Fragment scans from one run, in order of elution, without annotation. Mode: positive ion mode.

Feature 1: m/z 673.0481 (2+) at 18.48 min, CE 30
95.0863 (19), 97.1017 (7), 104.0400 (16), 109.1016 (13), 123.1174 (5), 207.0721 (27), 208.0737 (7), 209.0703 (5), 223.1544 (62), 223.6557 (25), 224.1546 (16), 239.2375 (12), 313.2740 (22), 314.2774 (6), 333.2499 (7), 342.2692 (100), 342.7707 (64), 343.2704 (37), 343.7713 (10), 371.2647 (92), 372.2666 (38), 373.2635 (17), 389.2764 (12), 427.2913 (13), 428.2950 (5), 431.3222 (5), 445.3020 (10)

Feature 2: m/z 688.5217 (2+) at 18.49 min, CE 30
95.0863 (22), 97.1014 (7), 109.1018 (14), 123.1174 (8), 221.0115 (6), 239.0208 (7), 239.2373 (30), 240.2404 (5), 257.2479 (6), 311.1657 (5), 313.2739 (100), 314.2776 (22), 329.1777 (35), 330.1790 (6), 347.1888 (18), 371.2220 (5), 385.2036 (36), 386.2077 (6), 402.2181 (13), 403.2148 (66), 404.2176 (13), 405.2155 (11), 445.2614 (5), 459.2410 (16), 461.2408 (5), 477.2544 (12), 479.2525 (6), 623.4283 (5)

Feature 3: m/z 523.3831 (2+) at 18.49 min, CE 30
81.0706 (21), 83.0865 (19), 85.1021 (27), 91.5918 (13), 95.0864 (45), 97.1016 (13), 109.1019 (30), 111.1175 (9), 123.1171 (10), 239.0226 (9), 239.2380 (25), 241.0217 (9), 311.1683 (10), 313.2742 (100), 314.2777 (21), 329.1778 (43), 347.1891 (26), 385.2047 (24), 386.2077 (9), 387.2044 (13), 402.2181 (28), 403.2148 (81), 404.2165 (19), 405.2162 (21), 458.2430 (8), 459.2421 (19), 477.2509 (9), 479.2508 (10)

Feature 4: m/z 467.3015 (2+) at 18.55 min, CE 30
73.0290 (6), 73.0655 (5), 80.0553 (13), 87.0448 (15), 89.0606 (100), 90.0639 (5), 91.5915 (21), 97.0653 (7), 99.0446 (5), 102.0681 (16), 124.0810 (13), 131.0706 (8), 133.0864 (93), 177.1126 (28), 178.1150 (4), 186.9463 (6), 199.1256 (7), 205.9880 (8), 221.1383 (5), 295.4471 (4), 746.0275 (5), 756.8479 (4), 820.3997 (5)

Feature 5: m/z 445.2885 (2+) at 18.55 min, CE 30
69.0707 (7), 73.0291 (9), 73.0656 (6), 80.0553 (22), 87.0448 (17), 89.0606 (100), 90.0636 (7), 91.0580 (6), 91.5907 (13), 91.5966 (9), 97.0650 (7), 101.0601 (6), 102.0683 (11), 107.0859 (6), 109.1018 (11), 113.0605 (8), 133.0864 (81), 146.0936 (6), 149.1331 (6), 155.0995 (8), 177.1128 (35), 203.1283 (9), 208.0943 (6), 221.1388 (7), 260.8336 (6), 373.2522 (7), 424.6583 (6), 586.9663 (6)

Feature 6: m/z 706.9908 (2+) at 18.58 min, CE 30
109.1023 (35), 154.7324 (28), 189.8604 (25), 357.2252 (33), 377.2166 (100), 377.7211 (31), 577.4387 (89), 646.2370 (29), 784.1648 (28)

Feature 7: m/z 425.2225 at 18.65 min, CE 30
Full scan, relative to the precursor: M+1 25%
55.9352 (100), 71.9301 (45), 72.9379 (45), 89.0603 (21), 90.9483 (66), 91.8791 (24), 105.9356 (24), 108.9593 (23), 109.1022 (17), 114.1378 (19), 129.9717 (21), 146.9743 (33), 149.0247 (30), 151.9774 (56), 164.9998 (20), 256.0773 (25), 308.1460 (30), 329.1777 (41), 347.1862 (28)

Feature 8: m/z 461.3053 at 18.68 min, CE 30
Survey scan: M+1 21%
69.0706 (4), 73.0477 (12), 85.1023 (5), 91.0583 (29), 101.0606 (5), 109.1022 (9), 145.0078 (7), 149.0456 (7), 163.0179 (43), 167.0564 (27), 181.0292 (47), 182.9519 (6), 223.0771 (5), 225.0432 (6), 341.0187 (6), 347.2372 (5), 359.0286 (100), 363.2325 (14), 373.2533 (42), 374.2572 (8), 391.2652 (6), 401.2517 (18), 402.2455 (4), 419.0882 (4), 429.0874 (11)

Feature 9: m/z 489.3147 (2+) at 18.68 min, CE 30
69.0705 (7), 73.0292 (8), 80.0553 (12), 83.0859 (6), 87.0447 (18), 89.0606 (100), 90.9481 (6), 91.5910 (11), 97.0656 (11), 102.0681 (8), 109.1021 (7), 113.0604 (8), 124.0811 (13), 124.2232 (6), 133.0862 (79), 134.0904 (10), 155.0999 (12), 164.1045 (6), 177.1128 (24), 191.9716 (31), 209.9826 (17), 218.9683 (7), 221.1391 (10), 252.0299 (6), 350.4707 (6), 511.0303 (6), 538.2225 (6), 849.2772 (7)

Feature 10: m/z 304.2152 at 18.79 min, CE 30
69.0707 (25), 111.1174 (100), 112.1207 (8), 199.1696 (7)

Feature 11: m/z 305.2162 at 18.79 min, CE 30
69.0707 (29), 111.1174 (100), 112.1207 (20), 199.1698 (7)

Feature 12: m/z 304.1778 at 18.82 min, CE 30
69.0707 (26), 111.1174 (100), 112.1207 (9), 199.1696 (7)

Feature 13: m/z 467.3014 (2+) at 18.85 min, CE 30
73.0291 (12), 73.0656 (6), 80.0551 (12), 87.0448 (8), 89.0605 (100), 91.5915 (12), 97.0657 (5), 99.0448 (4), 102.0679 (16), 107.0705 (6), 124.0814 (5), 131.0703 (5), 133.0863 (83), 146.0940 (8), 155.0993 (12), 175.0969 (5), 177.1127 (37), 199.1257 (8), 238.8083 (4), 283.1744 (5), 924.8101 (5)

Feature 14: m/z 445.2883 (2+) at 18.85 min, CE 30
69.0706 (6), 71.0864 (4), 73.0293 (9), 73.0658 (4), 80.0555 (11), 87.0449 (7), 89.0605 (100), 91.0583 (6), 91.5936 (14), 102.0683 (8), 109.1019 (4), 111.1175 (4), 124.0808 (7), 131.0705 (5), 133.0863 (71), 134.0890 (4), 137.0965 (5), 155.0996 (9), 177.1127 (36), 183.8078 (4), 199.1268 (6), 203.1284 (11), 221.1383 (8), 347.3521 (4), 359.0292 (10)

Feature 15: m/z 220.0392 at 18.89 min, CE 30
64.0620 (27), 70.0103 (30), 83.0863 (31), 85.0657 (43), 87.0448 (64), 89.0607 (39), 90.9769 (42), 97.0079 (33), 118.9432 (44), 135.9458 (80), 136.9535 (100), 147.0511 (39), 153.9568 (61), 155.9339 (37), 159.9698 (58), 177.9571 (84), 179.0000 (53), 179.0142 (37), 196.0013 (38), 205.1592 (91)

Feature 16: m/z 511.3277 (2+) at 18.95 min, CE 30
82.3804 (9), 87.0452 (12), 89.0605 (100), 90.7521 (11), 91.5934 (46), 93.2861 (7), 97.1014 (9), 105.1231 (8), 115.0755 (10), 123.1172 (9), 124.4792 (9), 131.3386 (10), 133.0860 (81), 143.3677 (8), 146.0928 (10), 177.1123 (29), 238.8968 (11), 245.2871 (8), 275.7341 (9), 330.3936 (11), 454.6879 (11), 898.2677 (10), 912.4484 (10)

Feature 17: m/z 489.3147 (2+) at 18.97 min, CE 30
69.0707 (5), 71.0860 (5), 73.0291 (11), 74.6252 (5), 80.0551 (8), 87.0448 (11), 89.0606 (100), 91.5922 (10), 97.0655 (9), 100.0337 (6), 102.0681 (8), 109.1024 (9), 117.2955 (5), 123.0810 (9), 123.1175 (6), 133.0863 (78), 155.0993 (8), 175.0966 (7), 177.1124 (24), 178.1159 (6), 209.9842 (5), 498.5725 (6), 663.5266 (6)

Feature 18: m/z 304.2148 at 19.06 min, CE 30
69.0707 (26), 111.1174 (100), 112.1207 (8), 199.1696 (7)

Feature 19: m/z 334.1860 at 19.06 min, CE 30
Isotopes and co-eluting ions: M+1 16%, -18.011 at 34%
97.0656 (98), 101.0602 (80), 111.0812 (55), 113.0604 (63), 115.0761 (74), 123.0810 (43), 149.0237 (100), 184.9754 (38), 232.9259 (90), 250.9337 (71), 268.9099 (61), 271.8773 (61), 284.7486 (44)

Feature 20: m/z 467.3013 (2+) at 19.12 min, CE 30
73.0291 (7), 73.0654 (6), 80.0555 (9), 87.0449 (10), 89.0606 (100), 91.5933 (9), 102.0681 (12), 124.0809 (8), 131.0708 (5), 133.0864 (71), 134.0896 (4), 146.0940 (5), 155.0993 (5), 177.1128 (25), 199.1249 (5), 221.1387 (8), 283.1741 (4), 511.9630 (4)

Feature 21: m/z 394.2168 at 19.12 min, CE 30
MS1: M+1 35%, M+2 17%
55.9350 (14), 56.9835 (6), 57.0708 (6), 67.0550 (7), 83.9116 (7), 89.0602 (8), 97.0656 (10), 108.9587 (8), 109.1021 (7), 136.9682 (6), 149.0236 (23), 150.0277 (14), 151.0295 (9), 243.0692 (8), 251.0049 (8), 291.1059 (9), 333.1497 (11), 334.1609 (14), 335.1668 (100), 336.1695 (17), 353.1804 (8), 376.9590 (8)

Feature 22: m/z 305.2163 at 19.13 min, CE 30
69.0707 (31), 111.1174 (100), 112.1207 (18), 199.1695 (7)

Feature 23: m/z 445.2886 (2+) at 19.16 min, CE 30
69.0706 (6), 73.0294 (8), 80.0551 (12), 81.4631 (4), 87.0446 (12), 89.0606 (100), 90.0636 (5), 91.5953 (12), 97.0653 (4), 102.0683 (17), 109.1014 (7), 113.0593 (4), 115.0756 (5), 124.0815 (6), 133.0863 (70), 134.0906 (6), 139.1128 (5), 148.2042 (4), 155.0988 (6), 164.1045 (5), 166.1474 (4), 176.7514 (4), 177.1126 (23), 203.1284 (7), 221.1395 (8), 228.5173 (5), 359.0288 (7), 779.8910 (4)

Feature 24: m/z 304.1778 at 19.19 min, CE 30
69.0707 (27), 111.1174 (100), 112.1207 (8), 199.1696 (7)

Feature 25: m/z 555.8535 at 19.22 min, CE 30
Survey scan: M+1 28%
51.2014 (37), 52.0753 (33), 62.5923 (36), 65.6394 (36), 72.6045 (36), 91.5935 (100), 97.0661 (43), 148.7051 (42), 356.5095 (43)

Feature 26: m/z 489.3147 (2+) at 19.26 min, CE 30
73.0290 (9), 80.0553 (10), 86.9839 (7), 87.0448 (18), 89.0605 (100), 91.5949 (19), 97.0655 (10), 101.5075 (5), 102.0681 (11), 110.6377 (6), 113.0600 (9), 117.0915 (7), 124.0812 (15), 128.8233 (8), 133.0862 (74), 149.1180 (8), 155.0996 (7), 177.0993 (6), 177.1122 (33), 187.6093 (7), 202.5105 (7), 208.4576 (6), 221.1389 (8), 444.4200 (7), 512.8651 (7), 618.9516 (6), 628.4100 (8), 708.5462 (7)

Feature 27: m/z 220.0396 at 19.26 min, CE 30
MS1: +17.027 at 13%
59.0500 (61), 77.1072 (54), 81.0705 (53), 87.0448 (83), 101.0601 (57), 105.9996 (57), 118.9430 (66), 125.0026 (71), 128.9503 (49), 135.9459 (100), 136.9529 (79), 141.9590 (57), 153.9561 (82), 159.1166 (55), 159.9694 (62), 179.0005 (79), 201.0797 (60), 203.1819 (60), 205.1592 (88)

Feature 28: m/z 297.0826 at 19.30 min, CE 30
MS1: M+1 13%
87.0447 (42), 96.9602 (30), 116.0527 (35), 123.0813 (47), 134.9864 (35), 152.9984 (43), 173.1203 (35), 232.9279 (100), 250.9362 (50), 283.0300 (40)

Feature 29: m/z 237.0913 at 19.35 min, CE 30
97.0083 (31), 106.9927 (37), 111.0238 (6), 111.9845 (9), 113.9640 (5), 125.0030 (100), 129.9952 (5), 130.9796 (9), 131.0858 (4), 134.9872 (31), 148.9907 (8), 149.0237 (16), 152.9978 (81), 156.0113 (5), 167.0498 (10), 174.0217 (6), 177.0335 (9), 179.1433 (13), 195.0452 (7), 219.1744 (5)

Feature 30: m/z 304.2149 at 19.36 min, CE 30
69.0707 (26), 111.1174 (100), 112.1207 (8), 199.1697 (7)

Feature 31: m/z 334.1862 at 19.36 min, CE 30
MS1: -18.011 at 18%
56.8954 (32), 85.0290 (39), 89.0603 (77), 95.0857 (46), 97.0651 (100), 101.0602 (76), 109.0661 (58), 110.1209 (37), 113.0599 (95), 123.0809 (42), 133.0863 (52), 149.0235 (84), 189.0325 (37), 200.1375 (42), 201.9128 (42), 232.9251 (87), 250.9380 (88), 252.9223 (70), 253.8660 (78), 270.8672 (40), 271.8759 (47)

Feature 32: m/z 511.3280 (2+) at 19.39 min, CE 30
80.0549 (16), 87.0446 (21), 89.0606 (100), 91.5947 (48), 93.3195 (11), 97.0653 (14), 99.0450 (14), 102.0683 (11), 115.0753 (12), 119.7512 (13), 131.0711 (14), 131.0822 (12), 133.0863 (77), 143.8037 (12), 166.2096 (13), 177.1127 (30), 266.9658 (14), 290.1298 (13), 294.9212 (15), 432.2047 (13), 579.8196 (12)

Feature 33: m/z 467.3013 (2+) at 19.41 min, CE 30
73.0290 (16), 80.0551 (12), 87.0448 (11), 89.0605 (100), 90.0637 (4), 91.5931 (9), 97.0654 (5), 101.0601 (4), 102.0683 (13), 113.0600 (4), 115.0754 (5), 123.0800 (5), 124.0815 (6), 131.0709 (6), 133.0862 (79), 141.0786 (4), 146.0938 (5), 155.0999 (8), 177.1123 (30), 221.1381 (4), 239.1487 (4), 304.1816 (5), 327.2047 (5), 337.4842 (4), 458.1836 (4), 502.0491 (4), 624.1868 (4), 775.7338 (5)

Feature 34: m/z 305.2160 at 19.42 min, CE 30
69.0707 (29), 111.1174 (100), 112.1207 (19), 199.1695 (6)

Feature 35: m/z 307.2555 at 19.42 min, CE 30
69.0707 (38), 70.0739 (21), 111.1174 (100), 112.1208 (75), 113.1241 (31), 200.1730 (4), 201.1752 (5), 224.9279 (5), 266.9747 (5)

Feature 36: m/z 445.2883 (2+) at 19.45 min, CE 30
69.0708 (8), 73.0292 (9), 80.0552 (14), 87.0448 (11), 87.0815 (5), 89.0606 (100), 91.5938 (8), 95.0861 (5), 102.0684 (9), 109.1016 (5), 111.1174 (6), 124.0811 (8), 131.0704 (5), 133.0864 (91), 145.0920 (5), 146.0943 (8), 149.1174 (6), 155.0993 (7), 175.0976 (6), 175.1241 (5), 177.1125 (30), 203.1291 (9), 248.0331 (5), 262.8927 (5), 359.0286 (12), 553.8497 (5), 809.0204 (5), 853.1906 (6)

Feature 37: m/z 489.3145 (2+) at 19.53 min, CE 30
73.0291 (6), 78.1712 (6), 80.0554 (8), 87.0444 (20), 89.0606 (100), 91.5939 (14), 97.0652 (6), 99.0447 (7), 102.0682 (15), 107.0713 (6), 115.0756 (6), 115.9805 (6), 124.0803 (5), 131.0708 (7), 133.0862 (84), 134.0900 (6), 134.1574 (6), 177.1126 (25), 221.1381 (9), 377.4757 (7), 397.2572 (6), 529.6003 (6), 581.5588 (6), 719.4606 (7), 758.0349 (7), 809.2607 (7), 870.0905 (7), 929.3297 (6)

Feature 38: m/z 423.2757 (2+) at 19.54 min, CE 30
64.1874 (15), 77.4363 (15), 80.0554 (14), 86.4047 (13), 89.0609 (100), 91.5947 (40), 96.1807 (13), 99.0444 (23), 102.0681 (19), 108.9248 (13), 109.1019 (18), 120.3973 (13), 133.0863 (80), 142.5777 (13), 149.0235 (35), 177.1119 (37), 204.8480 (15), 251.0461 (22), 313.9865 (16), 375.7596 (15)

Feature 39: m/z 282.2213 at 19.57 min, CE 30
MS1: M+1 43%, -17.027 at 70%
57.0706 (4), 61.0777 (4), 68.9966 (4), 151.0284 (5), 222.9622 (10), 223.0627 (7), 225.0434 (6), 282.2219 (100)

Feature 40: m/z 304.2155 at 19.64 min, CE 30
69.0707 (26), 111.1174 (100), 112.1207 (8), 199.1695 (8)

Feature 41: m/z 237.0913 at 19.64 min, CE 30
78.9978 (4), 97.0083 (27), 106.9926 (38), 111.0238 (7), 111.9849 (12), 113.9641 (6), 125.0031 (100), 130.9795 (8), 131.0858 (5), 134.9873 (29), 146.9743 (6), 148.9899 (6), 149.0238 (15), 152.9978 (97), 156.0112 (5), 161.1335 (5), 167.0501 (11), 174.0216 (9), 177.0342 (5), 177.0553 (4), 179.1431 (10), 195.0458 (10), 201.1642 (5)

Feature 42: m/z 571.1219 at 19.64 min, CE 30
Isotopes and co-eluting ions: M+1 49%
53.8972 (13), 53.9256 (11), 134.0819 (16), 170.8976 (16), 183.8505 (15), 244.9210 (14), 554.1187 (100), 555.1220 (57), 571.1228 (84)

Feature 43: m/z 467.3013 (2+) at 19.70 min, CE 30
73.0292 (12), 80.0550 (9), 87.0446 (13), 89.0606 (100), 91.5933 (6), 102.0682 (12), 124.0813 (10), 124.5835 (4), 131.0700 (4), 133.0864 (75), 134.0900 (5), 146.0940 (6), 155.0996 (6), 164.1042 (6), 177.1126 (27), 221.1398 (6), 283.1765 (4), 536.1339 (4)

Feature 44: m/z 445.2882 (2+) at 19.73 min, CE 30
69.0708 (6), 73.0289 (9), 80.0551 (8), 87.0449 (11), 89.0606 (100), 91.0583 (6), 91.5901 (14), 91.5964 (10), 95.0862 (6), 102.0680 (11), 107.0711 (7), 124.0811 (9), 133.0863 (78), 133.5744 (5), 147.8787 (6), 153.3504 (5), 155.0988 (6), 169.2043 (5), 177.1126 (33), 199.1264 (7), 203.1284 (7), 210.7431 (5), 333.4732 (5), 359.0301 (13), 419.8750 (6), 572.3671 (7), 779.8832 (7), 835.7378 (6)

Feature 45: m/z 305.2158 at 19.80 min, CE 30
69.0707 (30), 111.1174 (100), 112.1207 (19), 199.1696 (6)

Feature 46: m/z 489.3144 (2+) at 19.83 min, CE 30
68.3513 (5), 80.0552 (10), 87.0448 (17), 89.0606 (100), 91.5943 (11), 95.8559 (6), 96.6845 (6), 98.3456 (6), 102.0680 (19), 104.0766 (8), 133.0863 (74), 134.0898 (11), 140.6124 (7), 177.1125 (27), 199.1266 (7), 217.3149 (6), 219.1828 (6), 221.1397 (10), 224.1957 (9), 247.5851 (7), 973.1848 (8)

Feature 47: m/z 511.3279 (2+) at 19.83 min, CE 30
82.1216 (10), 89.0605 (100), 91.5915 (18), 99.7149 (14), 133.0863 (85), 177.1124 (26), 221.1399 (14), 746.2211 (13), 747.2679 (15), 778.9995 (14), 906.9031 (13), 923.5048 (15)

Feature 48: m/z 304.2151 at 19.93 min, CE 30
69.0707 (26), 111.1174 (100), 112.1207 (8), 199.1696 (7)

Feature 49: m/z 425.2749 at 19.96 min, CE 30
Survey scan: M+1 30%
108.8452 (7), 109.1024 (9), 119.1023 (8), 149.0235 (13), 161.0300 (100), 162.0323 (14), 179.9240 (8), 323.2448 (12), 341.2547 (20)

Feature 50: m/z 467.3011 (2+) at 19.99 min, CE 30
73.0290 (6), 80.0555 (10), 87.0448 (13), 89.0605 (100), 90.0637 (5), 91.5919 (6), 99.0442 (6), 102.0682 (15), 107.0712 (5), 111.0736 (5), 115.0755 (4), 124.0814 (7), 131.0707 (4), 133.0863 (74), 134.0898 (5), 155.0989 (5), 161.0299 (4), 164.1041 (5), 177.1125 (24), 199.1252 (6), 221.1374 (9), 433.3988 (7), 722.1440 (4)

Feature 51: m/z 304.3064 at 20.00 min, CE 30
69.0707 (26), 111.1174 (100), 112.1207 (9), 199.1696 (7)

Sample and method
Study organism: Reticulitermes speratus
Acquired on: Q Exactive
Sample: organism: Reticulitermes speratus; isolate: KF_MT552; tissue: King food
